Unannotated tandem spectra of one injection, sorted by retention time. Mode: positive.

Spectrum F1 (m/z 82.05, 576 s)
| m/z | Relative intensity |
| :--- | :--- |
| 81.0453 | 50 |
| 82.0210 | 5 |
| 82.0485 | 66 |
| 82.0531 | 100 |
| 82.0656 | 99 |

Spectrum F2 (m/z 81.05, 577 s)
| m/z | Relative intensity |
| :--- | :--- |
| 79.0547 | 100 |

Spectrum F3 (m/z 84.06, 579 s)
| m/z | Relative intensity |
| :--- | :--- |
| 84.0450 | 46 |
| 84.0561 | 100 |
| 84.0638 | 29 |
| 84.0812 | 8 |

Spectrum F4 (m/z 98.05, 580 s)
| m/z | Relative intensity |
| :--- | :--- |
| 80.0501 | 3 |
| 81.0452 | 71 |
| 83.0562 | 3 |
| 84.0100 | 2 |
| 98.0478 | 100 |

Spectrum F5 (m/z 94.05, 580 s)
| m/z | Relative intensity |
| :--- | :--- |
| 93.0451 | 33 |
| 94.0415 | 33 |
| 94.0533 | 50 |
| 94.0654 | 100 |

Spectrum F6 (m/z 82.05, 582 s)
| m/z | Relative intensity |
| :--- | :--- |
| 81.0453 | 48 |
| 82.0210 | 5 |
| 82.0485 | 48 |
| 82.0531 | 100 |
| 82.0657 | 78 |

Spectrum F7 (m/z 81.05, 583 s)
| m/z | Relative intensity |
| :--- | :--- |
| 79.0548 | 100 |

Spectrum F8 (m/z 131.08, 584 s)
| m/z | Relative intensity |
| :--- | :--- |
| 76.0262 | 4 |
| 78.9995 | 4 |
| 85.0766 | 65 |
| 88.0047 | 100 |
| 89.9404 | 18 |
| 94.9279 | 3 |
| 97.0099 | 58 |
| 98.0478 | 23 |
| 107.9507 | 5 |
| 115.9644 | 29 |
| 116.9723 | 6 |

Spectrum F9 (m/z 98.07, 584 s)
| m/z | Relative intensity |
| :--- | :--- |
| 80.0498 | 1 |
| 81.0452 | 22 |
| 81.0706 | 1 |
| 83.0564 | 1 |
| 87.0043 | 1 |
| 98.0717 | 100 |

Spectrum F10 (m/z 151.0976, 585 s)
| m/z | Relative intensity |
| :--- | :--- |
| 83.0609 | 4 |
| 84.0561 | 4 |
| 93.0703 | 7 |
| 95.0860 | 2 |
| 107.0859 | 7 |
| 109.0647 | 3 |
| 109.0763 | 8 |
| 109.1014 | 2 |
| 110.0715 | 39 |
| 111.0793 | 78 |
| 124.0870 | 14 |
| 133.1014 | 3 |
| 134.0712 | 7 |
| 151.0976 | 100 |

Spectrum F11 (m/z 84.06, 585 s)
| m/z | Relative intensity |
| :--- | :--- |
| 84.0449 | 46 |
| 84.0561 | 100 |
| 84.0639 | 32 |
| 84.0812 | 8 |

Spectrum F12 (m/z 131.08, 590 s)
| m/z | Relative intensity |
| :--- | :--- |
| 78.9994 | 5 |
| 85.0765 | 62 |
| 88.0047 | 100 |
| 89.9404 | 12 |
| 97.0098 | 39 |
| 98.0478 | 19 |
| 107.9507 | 4 |
| 115.9642 | 30 |
| 116.9726 | 4 |
| 121.9659 | 3 |

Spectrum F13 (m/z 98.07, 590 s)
| m/z | Relative intensity |
| :--- | :--- |
| 77.9992 | 1 |
| 81.0452 | 22 |
| 87.0042 | 1 |
| 98.0717 | 100 |

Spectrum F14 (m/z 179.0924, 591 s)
| m/z | Relative intensity |
| :--- | :--- |
| 95.0608 | 17 |
| 110.0714 | 2 |
| 120.0557 | 3 |
| 137.0821 | 100 |
| 138.1022 | 2 |
| 161.0821 | 3 |
| 179.0926 | 18 |

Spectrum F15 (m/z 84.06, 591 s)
| m/z | Relative intensity |
| :--- | :--- |
| 83.0609 | 1 |
| 84.0450 | 43 |
| 84.0561 | 100 |
| 84.0639 | 31 |
| 84.0812 | 10 |

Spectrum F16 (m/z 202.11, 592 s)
| m/z | Relative intensity |
| :--- | :--- |
| 114.9562 | 4 |
| 120.0556 | 6 |
| 128.9504 | 6 |
| 161.0820 | 100 |
| 179.0922 | 12 |
| 202.1082 | 15 |

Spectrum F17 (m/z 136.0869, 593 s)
| m/z | Relative intensity |
| :--- | :--- |
| 83.0611 | 2 |
| 91.0548 | 2 |
| 93.0448 | 1 |
| 95.0608 | 34 |
| 96.0685 | 19 |
| 107.0605 | 2 |
| 109.0764 | 24 |
| 119.0605 | 5 |
| 136.0869 | 100 |

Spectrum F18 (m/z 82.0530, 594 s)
| m/z | Relative intensity |
| :--- | :--- |
| 81.0451 | 45 |
| 82.0211 | 6 |
| 82.0485 | 46 |
| 82.0531 | 100 |
| 82.0657 | 76 |

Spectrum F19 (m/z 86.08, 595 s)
| m/z | Relative intensity |
| :--- | :--- |
| 85.0764 | 24 |
| 86.0372 | 10 |
| 86.0435 | 43 |
| 86.0605 | 50 |
| 86.0734 | 13 |
| 86.0798 | 62 |
| 86.0844 | 100 |

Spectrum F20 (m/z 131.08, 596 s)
| m/z | Relative intensity |
| :--- | :--- |
| 83.0277 | 3 |
| 85.0765 | 64 |
| 88.0047 | 100 |
| 89.9405 | 7 |
| 97.0099 | 56 |
| 98.0480 | 26 |
| 107.9509 | 4 |
| 115.9643 | 23 |
| 116.9724 | 7 |

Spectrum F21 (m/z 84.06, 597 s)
| m/z | Relative intensity |
| :--- | :--- |
| 84.0449 | 48 |
| 84.0561 | 100 |
| 84.0639 | 36 |
| 84.0812 | 11 |

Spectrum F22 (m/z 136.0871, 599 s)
| m/z | Relative intensity |
| :--- | :--- |
| 81.0449 | 2 |
| 93.0450 | 2 |
| 95.0609 | 40 |
| 96.0686 | 15 |
| 107.0606 | 2 |
| 109.0763 | 24 |
| 119.0603 | 5 |
| 136.0869 | 100 |

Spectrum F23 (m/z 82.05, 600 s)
| m/z | Relative intensity |
| :--- | :--- |
| 81.0452 | 50 |
| 82.0212 | 4 |
| 82.0485 | 51 |
| 82.0531 | 100 |
| 82.0657 | 88 |

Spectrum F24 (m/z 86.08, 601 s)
| m/z | Relative intensity |
| :--- | :--- |
| 85.0765 | 25 |
| 86.0372 | 11 |
| 86.0435 | 44 |
| 86.0605 | 50 |
| 86.0734 | 14 |
| 86.0798 | 75 |
| 86.0844 | 100 |

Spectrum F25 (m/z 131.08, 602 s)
| m/z | Relative intensity |
| :--- | :--- |
| 78.9996 | 4 |
| 85.0765 | 43 |
| 88.0047 | 100 |
| 89.9405 | 10 |
| 97.0099 | 27 |
| 97.0762 | 2 |
| 98.0477 | 12 |
| 106.0152 | 3 |
| 107.9507 | 2 |
| 115.9640 | 17 |
| 116.9722 | 7 |
| 121.9664 | 2 |

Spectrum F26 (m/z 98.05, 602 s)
| m/z | Relative intensity |
| :--- | :--- |
| 81.0453 | 54 |
| 82.0529 | 2 |
| 87.0046 | 3 |
| 98.0478 | 100 |

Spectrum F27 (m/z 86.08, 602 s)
| m/z | Relative intensity |
| :--- | :--- |
| 85.0765 | 33 |
| 86.0372 | 11 |
| 86.0435 | 57 |
| 86.0605 | 58 |
| 86.0734 | 16 |
| 86.0798 | 85 |
| 86.0844 | 100 |

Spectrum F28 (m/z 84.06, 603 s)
| m/z | Relative intensity |
| :--- | :--- |
| 83.0610 | 1 |
| 84.0450 | 47 |
| 84.0561 | 100 |
| 84.0639 | 35 |
| 84.0811 | 11 |

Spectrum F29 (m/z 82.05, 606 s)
| m/z | Relative intensity |
| :--- | :--- |
| 81.0452 | 50 |
| 82.0485 | 49 |
| 82.0531 | 100 |
| 82.0656 | 69 |

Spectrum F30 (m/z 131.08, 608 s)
| m/z | Relative intensity |
| :--- | :--- |
| 78.9989 | 4 |
| 85.0765 | 55 |
| 88.0048 | 100 |
| 89.9406 | 12 |
| 97.0099 | 44 |
| 97.0767 | 3 |
| 98.0478 | 16 |
| 107.9505 | 4 |
| 115.9643 | 21 |
| 116.9715 | 4 |
| 121.9657 | 5 |

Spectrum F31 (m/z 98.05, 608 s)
| m/z | Relative intensity |
| :--- | :--- |
| 80.0501 | 2 |
| 81.0452 | 64 |
| 87.0045 | 2 |
| 98.0479 | 100 |

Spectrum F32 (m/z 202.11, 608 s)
| m/z | Relative intensity |
| :--- | :--- |
| 114.9566 | 5 |
| 120.0560 | 8 |
| 128.9507 | 7 |
| 134.0715 | 2 |
| 161.0820 | 100 |
| 179.0927 | 11 |
| 202.1086 | 15 |

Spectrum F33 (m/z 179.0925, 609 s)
| m/z | Relative intensity |
| :--- | :--- |
| 95.0607 | 17 |
| 120.0558 | 3 |
| 137.0821 | 100 |
| 161.0824 | 3 |
| 179.0926 | 19 |

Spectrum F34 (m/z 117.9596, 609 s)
| m/z | Relative intensity |
| :--- | :--- |
| 76.9336 | 100 |
| 78.0138 | 7 |
| 82.8773 | 8 |
| 94.9439 | 50 |
| 113.9348 | 7 |
| 117.9596 | 37 |

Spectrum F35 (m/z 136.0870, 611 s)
| m/z | Relative intensity |
| :--- | :--- |
| 83.0608 | 2 |
| 91.0549 | 2 |
| 93.0450 | 2 |
| 95.0608 | 34 |
| 96.0686 | 18 |
| 107.0603 | 1 |
| 108.0894 | 2 |
| 109.0109 | 1 |
| 109.0762 | 23 |
| 119.0605 | 2 |
| 136.0869 | 100 |

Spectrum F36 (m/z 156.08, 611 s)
| m/z | Relative intensity |
| :--- | :--- |
| 81.0704 | 4 |
| 82.0738 | 6 |
| 97.0763 | 4 |
| 98.0480 | 11 |
| 98.0968 | 5 |
| 110.0716 | 100 |
| 111.0919 | 6 |
| 114.0664 | 5 |
| 139.0743 | 11 |
| 139.1231 | 4 |

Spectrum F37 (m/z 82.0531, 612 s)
| m/z | Relative intensity |
| :--- | :--- |
| 81.0454 | 38 |
| 82.0485 | 40 |
| 82.0531 | 100 |
| 82.0657 | 62 |

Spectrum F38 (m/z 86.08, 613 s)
| m/z | Relative intensity |
| :--- | :--- |
| 85.0765 | 24 |
| 86.0372 | 9 |
| 86.0435 | 47 |
| 86.0605 | 56 |
| 86.0735 | 15 |
| 86.0798 | 69 |
| 86.0844 | 100 |

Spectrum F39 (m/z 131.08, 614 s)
| m/z | Relative intensity |
| :--- | :--- |
| 78.9995 | 6 |
| 85.0765 | 27 |
| 88.0047 | 100 |
| 89.9403 | 8 |
| 97.0099 | 46 |
| 97.0766 | 2 |
| 98.0478 | 13 |
| 107.9508 | 3 |
| 115.9643 | 22 |
| 116.9722 | 8 |

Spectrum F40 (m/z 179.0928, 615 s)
| m/z | Relative intensity |
| :--- | :--- |
| 95.0608 | 17 |
| 110.0715 | 3 |
| 120.0557 | 3 |
| 137.0821 | 100 |
| 161.0822 | 3 |
| 179.0926 | 20 |

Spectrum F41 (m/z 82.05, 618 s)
| m/z | Relative intensity |
| :--- | :--- |
| 81.0452 | 42 |
| 82.0210 | 7 |
| 82.0485 | 65 |
| 82.0531 | 100 |
| 82.0655 | 76 |

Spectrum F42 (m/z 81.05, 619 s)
| m/z | Relative intensity |
| :--- | :--- |
| 79.0547 | 100 |

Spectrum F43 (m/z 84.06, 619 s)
| m/z | Relative intensity |
| :--- | :--- |
| 83.0607 | 1 |
| 84.0449 | 45 |
| 84.0561 | 100 |
| 84.0639 | 31 |
| 84.0812 | 7 |

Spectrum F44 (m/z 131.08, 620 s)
| m/z | Relative intensity |
| :--- | :--- |
| 78.9995 | 3 |
| 85.0765 | 35 |
| 88.0047 | 100 |
| 89.9404 | 8 |
| 97.0099 | 44 |
| 98.0477 | 12 |
| 107.9507 | 3 |
| 115.9643 | 26 |
| 116.9719 | 6 |
| 121.9659 | 6 |

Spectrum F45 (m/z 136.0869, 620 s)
| m/z | Relative intensity |
| :--- | :--- |
| 81.0450 | 2 |
| 82.0656 | 1 |
| 83.0608 | 3 |
| 93.0451 | 2 |
| 94.0656 | 2 |
| 95.0608 | 36 |
| 96.0686 | 20 |
| 107.0607 | 2 |
| 109.0763 | 25 |
| 119.0604 | 3 |
| 136.0869 | 100 |

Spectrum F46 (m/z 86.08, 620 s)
| m/z | Relative intensity |
| :--- | :--- |
| 85.0765 | 22 |
| 86.0372 | 13 |
| 86.0434 | 53 |
| 86.0605 | 50 |
| 86.0797 | 64 |
| 86.0843 | 100 |

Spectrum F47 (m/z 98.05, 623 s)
| m/z | Relative intensity |
| :--- | :--- |
| 81.0453 | 57 |
| 87.0048 | 7 |
| 92.0878 | 2 |
| 98.0478 | 100 |

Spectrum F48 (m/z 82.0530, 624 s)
| m/z | Relative intensity |
| :--- | :--- |
| 81.0452 | 35 |
| 82.0210 | 7 |
| 82.0486 | 52 |
| 82.0531 | 100 |
| 82.0655 | 46 |

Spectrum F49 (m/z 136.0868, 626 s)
| m/z | Relative intensity |
| :--- | :--- |
| 89.0935 | 1 |
| 94.0653 | 2 |
| 95.0609 | 33 |
| 96.0687 | 22 |
| 107.0609 | 2 |
| 108.0891 | 2 |
| 109.0763 | 28 |
| 114.8836 | 1 |
| 119.0606 | 5 |
| 121.1013 | 2 |
| 125.9481 | 2 |
| 136.0870 | 100 |

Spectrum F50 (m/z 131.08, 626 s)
| m/z | Relative intensity |
| :--- | :--- |
| 85.0765 | 39 |
| 88.0047 | 100 |
| 89.9404 | 11 |
| 97.0099 | 47 |
| 98.0478 | 11 |
| 107.9507 | 4 |
| 115.9642 | 22 |
| 116.9721 | 4 |
| 121.9661 | 3 |

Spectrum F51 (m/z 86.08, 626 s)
| m/z | Relative intensity |
| :--- | :--- |
| 85.0765 | 28 |
| 86.0372 | 13 |
| 86.0435 | 50 |
| 86.0605 | 58 |
| 86.0734 | 14 |
| 86.0798 | 72 |
| 86.0844 | 100 |

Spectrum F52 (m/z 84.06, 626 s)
| m/z | Relative intensity |
| :--- | :--- |
| 83.0609 | 1 |
| 84.0450 | 50 |
| 84.0561 | 100 |
| 84.0639 | 33 |
| 84.0812 | 9 |

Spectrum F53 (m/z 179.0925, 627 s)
| m/z | Relative intensity |
| :--- | :--- |
| 95.0607 | 16 |
| 110.0714 | 2 |
| 120.0558 | 3 |
| 137.0821 | 100 |
| 161.0820 | 3 |
| 179.0925 | 19 |

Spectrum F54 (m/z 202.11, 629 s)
| m/z | Relative intensity |
| :--- | :--- |
| 114.9562 | 6 |
| 120.0557 | 9 |
| 121.0634 | 2 |
| 128.9508 | 4 |
| 161.0820 | 100 |
| 169.9771 | 4 |
| 178.9595 | 4 |
| 179.0927 | 11 |
| 202.1085 | 16 |

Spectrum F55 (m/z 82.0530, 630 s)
| m/z | Relative intensity |
| :--- | :--- |
| 80.0501 | 3 |
| 82.0531 | 100 |

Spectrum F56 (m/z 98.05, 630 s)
| m/z | Relative intensity |
| :--- | :--- |
| 80.0499 | 2 |
| 81.0452 | 56 |
| 87.0045 | 3 |
| 98.0478 | 100 |

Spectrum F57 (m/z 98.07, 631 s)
| m/z | Relative intensity |
| :--- | :--- |
| 80.0502 | 1 |
| 81.0452 | 17 |
| 87.0044 | 3 |
| 98.0717 | 100 |

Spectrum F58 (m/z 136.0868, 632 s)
| m/z | Relative intensity |
| :--- | :--- |
| 83.0608 | 2 |
| 87.8930 | 1 |
| 91.0549 | 2 |
| 95.0608 | 33 |
| 96.0685 | 18 |
| 107.0610 | 3 |
| 109.0763 | 31 |
| 119.0606 | 9 |
| 136.0869 | 100 |

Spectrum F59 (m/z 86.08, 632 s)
| m/z | Relative intensity |
| :--- | :--- |
| 85.0765 | 24 |
| 86.0373 | 12 |
| 86.0435 | 48 |
| 86.0605 | 56 |
| 86.0798 | 74 |
| 86.0844 | 100 |

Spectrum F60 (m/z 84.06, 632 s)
| m/z | Relative intensity |
| :--- | :--- |
| 81.0346 | 1 |
| 84.0561 | 100 |
| 84.0638 | 33 |

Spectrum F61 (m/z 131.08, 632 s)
| m/z | Relative intensity |
| :--- | :--- |
| 78.9994 | 5 |
| 85.0765 | 25 |
| 88.0047 | 100 |
| 89.9405 | 6 |
| 97.0099 | 34 |
| 98.0477 | 12 |
| 107.9511 | 5 |
| 113.9636 | 2 |
| 115.9642 | 20 |
| 116.9721 | 8 |
| 121.9663 | 3 |

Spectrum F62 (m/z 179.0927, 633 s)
| m/z | Relative intensity |
| :--- | :--- |
| 95.0608 | 16 |
| 110.0714 | 2 |
| 120.0558 | 4 |
| 137.0821 | 100 |
| 138.1028 | 2 |
| 161.0821 | 3 |
| 179.0926 | 18 |

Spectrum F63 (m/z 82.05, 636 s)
| m/z | Relative intensity |
| :--- | :--- |
| 81.0454 | 35 |
| 82.0209 | 7 |
| 82.0485 | 51 |
| 82.0531 | 100 |
| 82.0657 | 59 |

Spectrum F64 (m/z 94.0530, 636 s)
| m/z | Relative intensity |
| :--- | :--- |
| 84.1192 | 14 |
| 94.0531 | 100 |

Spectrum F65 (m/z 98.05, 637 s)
| m/z | Relative intensity |
| :--- | :--- |
| 81.0453 | 58 |
| 83.0563 | 3 |
| 87.0045 | 2 |
| 98.0478 | 100 |

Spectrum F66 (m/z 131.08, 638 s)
| m/z | Relative intensity |
| :--- | :--- |
| 78.9995 | 7 |
| 85.0766 | 24 |
| 88.0047 | 100 |
| 89.9403 | 9 |
| 97.0100 | 37 |
| 98.0480 | 12 |
| 107.9502 | 4 |
| 115.9644 | 26 |
| 116.9721 | 5 |

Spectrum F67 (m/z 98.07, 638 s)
| m/z | Relative intensity |
| :--- | :--- |
| 78.0682 | 1 |
| 81.0453 | 18 |
| 81.0702 | 1 |
| 87.0043 | 1 |
| 88.9039 | 1 |
| 98.0717 | 100 |

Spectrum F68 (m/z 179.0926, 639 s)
| m/z | Relative intensity |
| :--- | :--- |
| 95.0608 | 19 |
| 110.0716 | 2 |
| 120.0556 | 3 |
| 137.0821 | 100 |
| 161.0820 | 3 |
| 179.0926 | 17 |

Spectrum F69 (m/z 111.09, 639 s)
| m/z | Relative intensity |
| :--- | :--- |
| 78.9994 | 1 |
| 88.0047 | 22 |
| 94.0655 | 1 |
| 97.0099 | 9 |
| 111.0919 | 100 |

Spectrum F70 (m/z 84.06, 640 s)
| m/z | Relative intensity |
| :--- | :--- |
| 83.0608 | 1 |
| 84.0450 | 46 |
| 84.0561 | 100 |
| 84.0639 | 31 |
| 84.0812 | 8 |

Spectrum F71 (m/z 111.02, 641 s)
| m/z | Relative intensity |
| :--- | :--- |
| 78.9993 | 4 |
| 88.0047 | 100 |
| 94.0655 | 6 |
| 96.0559 | 3 |
| 96.0684 | 2 |
| 97.0099 | 43 |

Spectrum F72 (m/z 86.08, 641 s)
| m/z | Relative intensity |
| :--- | :--- |
| 85.0765 | 25 |
| 86.0372 | 12 |
| 86.0435 | 56 |
| 86.0606 | 53 |
| 86.0735 | 14 |
| 86.0798 | 72 |
| 86.0844 | 100 |

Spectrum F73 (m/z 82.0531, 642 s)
| m/z | Relative intensity |
| :--- | :--- |
| 81.0452 | 42 |
| 82.0207 | 5 |
| 82.0485 | 43 |
| 82.0531 | 100 |
| 82.0656 | 51 |

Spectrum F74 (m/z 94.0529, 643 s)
| m/z | Relative intensity |
| :--- | :--- |
| 93.0449 | 55 |
| 94.0415 | 30 |
| 94.0529 | 60 |
| 94.0655 | 100 |

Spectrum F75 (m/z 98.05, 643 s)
| m/z | Relative intensity |
| :--- | :--- |
| 81.0452 | 50 |
| 87.0045 | 4 |
| 98.0478 | 100 |

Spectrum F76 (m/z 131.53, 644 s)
| m/z | Relative intensity |
| :--- | :--- |
| 78.9996 | 5 |
| 85.0764 | 19 |
| 88.0047 | 100 |
| 97.0099 | 45 |
| 98.0479 | 5 |
| 115.9642 | 24 |
| 116.9725 | 3 |
| 121.9665 | 12 |

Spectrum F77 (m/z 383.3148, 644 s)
| m/z | Relative intensity |
| :--- | :--- |
| 81.0704 | 76 |
| 83.0863 | 3 |
| 85.1017 | 65 |
| 95.0859 | 100 |
| 97.1015 | 3 |
| 137.1325 | 22 |
| 155.1429 | 75 |
| 383.3155 | 16 |

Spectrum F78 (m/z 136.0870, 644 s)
| m/z | Relative intensity |
| :--- | :--- |
| 83.0608 | 2 |
| 95.0608 | 38 |
| 96.0686 | 19 |
| 109.0763 | 26 |
| 117.9598 | 2 |
| 119.0607 | 6 |
| 126.9303 | 1 |
| 136.0869 | 100 |

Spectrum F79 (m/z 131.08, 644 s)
| m/z | Relative intensity |
| :--- | :--- |
| 78.9994 | 7 |
| 85.0766 | 25 |
| 88.0047 | 100 |
| 89.9402 | 8 |
| 97.0099 | 35 |
| 98.0478 | 11 |
| 107.9507 | 3 |
| 115.9644 | 22 |
| 116.9720 | 7 |
| 121.9666 | 3 |

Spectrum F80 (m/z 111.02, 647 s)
| m/z | Relative intensity |
| :--- | :--- |
| 78.9995 | 5 |
| 88.0047 | 100 |
| 94.0652 | 6 |
| 96.0560 | 3 |
| 96.0685 | 4 |
| 97.0099 | 47 |

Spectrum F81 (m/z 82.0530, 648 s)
| m/z | Relative intensity |
| :--- | :--- |
| 81.0453 | 41 |
| 82.0485 | 43 |
| 82.0531 | 100 |
| 82.0656 | 56 |

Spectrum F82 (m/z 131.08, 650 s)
| m/z | Relative intensity |
| :--- | :--- |
| 78.9996 | 3 |
| 85.0766 | 25 |
| 88.0047 | 100 |
| 89.9402 | 13 |
| 97.0099 | 33 |
| 98.0478 | 13 |
| 107.9508 | 9 |
| 115.9643 | 19 |
| 116.9720 | 9 |
| 121.9661 | 3 |

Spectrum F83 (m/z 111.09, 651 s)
| m/z | Relative intensity |
| :--- | :--- |
| 78.9996 | 1 |
| 88.0047 | 25 |
| 94.0657 | 2 |
| 97.0099 | 11 |
| 111.0919 | 100 |

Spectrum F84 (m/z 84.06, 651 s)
| m/z | Relative intensity |
| :--- | :--- |
| 84.0450 | 52 |
| 84.0561 | 100 |
| 84.0639 | 30 |
| 84.0812 | 7 |

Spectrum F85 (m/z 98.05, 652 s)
| m/z | Relative intensity |
| :--- | :--- |
| 80.0500 | 2 |
| 81.0453 | 50 |
| 83.0497 | 2 |
| 83.0560 | 2 |
| 83.0608 | 2 |
| 87.0046 | 10 |
| 98.0478 | 100 |

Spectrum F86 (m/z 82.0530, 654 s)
| m/z | Relative intensity |
| :--- | :--- |
| 81.0452 | 33 |
| 82.0485 | 26 |
| 82.0531 | 100 |
| 82.0655 | 44 |

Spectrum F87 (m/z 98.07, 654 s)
| m/z | Relative intensity |
| :--- | :--- |
| 80.0502 | 1 |
| 81.0452 | 19 |
| 87.0045 | 3 |
| 98.0717 | 100 |

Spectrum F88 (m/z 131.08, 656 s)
| m/z | Relative intensity |
| :--- | :--- |
| 78.9995 | 5 |
| 85.0765 | 13 |
| 88.0047 | 100 |
| 89.9403 | 7 |
| 97.0099 | 39 |
| 98.0479 | 5 |
| 107.9508 | 4 |
| 115.9642 | 25 |
| 116.9720 | 6 |

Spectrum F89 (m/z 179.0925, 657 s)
| m/z | Relative intensity |
| :--- | :--- |
| 95.0608 | 16 |
| 120.0558 | 3 |
| 137.0821 | 100 |
| 161.0826 | 3 |
| 179.0925 | 18 |

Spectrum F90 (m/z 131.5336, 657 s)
| m/z | Relative intensity |
| :--- | :--- |
| 78.9995 | 6 |
| 85.0764 | 15 |
| 88.0047 | 100 |
| 89.9405 | 2 |
| 97.0099 | 32 |
| 97.0763 | 2 |
| 98.0478 | 2 |
| 100.0143 | 3 |
| 115.9642 | 24 |
| 116.9720 | 6 |
| 121.9664 | 12 |

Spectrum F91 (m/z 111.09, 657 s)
| m/z | Relative intensity |
| :--- | :--- |
| 78.9992 | 2 |
| 88.0047 | 27 |
| 94.0654 | 1 |
| 97.0098 | 13 |
| 111.0919 | 100 |

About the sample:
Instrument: Q Exactive
Preparation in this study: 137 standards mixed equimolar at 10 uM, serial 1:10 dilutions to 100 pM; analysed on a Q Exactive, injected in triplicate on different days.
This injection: method: Q Exactive; run type: standard; dose: 10 uM; material: mixture of 137 standard compounds
Dataset: 137 Standarts QE No Background
Keywords: Calibration Curve, 137 Standards
Accession: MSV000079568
